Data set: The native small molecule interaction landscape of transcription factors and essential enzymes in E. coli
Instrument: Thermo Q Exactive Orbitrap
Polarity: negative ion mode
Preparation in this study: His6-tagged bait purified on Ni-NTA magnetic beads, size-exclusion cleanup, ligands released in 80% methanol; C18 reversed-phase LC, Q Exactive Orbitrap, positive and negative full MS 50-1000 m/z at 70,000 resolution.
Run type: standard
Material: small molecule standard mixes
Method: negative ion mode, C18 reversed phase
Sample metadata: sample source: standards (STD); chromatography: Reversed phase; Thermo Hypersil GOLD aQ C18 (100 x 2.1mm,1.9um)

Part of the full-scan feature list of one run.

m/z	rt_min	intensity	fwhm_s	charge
836.454	8.65	1.5e5	18	-
403.197	8.65	1.3e5	184	-
560.849	8.65	1.3e5	18	-
456.857	8.65	1.1e5	7	-
508.875	8.67	1.1e5	31	-
622.802	8.67	1.1e5	13	-
273.134	8.68	1.1e5	123	-
229.025	8.68	1.1e5	7	-
465.467	8.70	1.8e5	42	-
765.776	8.70	1.3e5	11	-
591.830	8.70	1.2e5	24	-
447.223	8.71	1.1e5	41	-
581.526	8.73	4.7e5	7	1
827.589	8.73	3.3e5	7	1
329.160	8.73	1.7e5	182	-
575.852	8.73	1.2e5	100	-
269.248	8.73	1.1e5	37	-
592.826	8.73	1.1e5	55	-
754.547	8.75	1.4e5	18	-
733.562	8.75	1.1e5	49	-
329.287	8.76	1.1e5	7	-
307.077	8.78	1.1e5	136	-
345.155	8.79	1.4e5	169	-
704.858	8.79	1.1e5	40	-
360.978	8.81	1.4e5	30	-
364.937	8.81	1.1e5	12	-
214.948	8.82	1.2e5	146	-
217.005	8.84	1.1e5	14	-
407.192	8.85	1.5e5	166	-
845.557	8.85	1.4e5	34	-
754.572	8.85	1.2e5	11	-
576.826	8.85	1.1e5	28	-
679.810	8.88	1.3e5	7	-
832.578	8.90	1.5e5	10	-
690.826	8.90	1.4e5	142	-
841.607	8.91	4.3e5	6	1
410.870	8.96	1.5e5	22	-
672.795	8.96	1.2e5	44	-
223.976	8.96	1.2e5	21	-
767.775	8.96	1.1e5	13	-
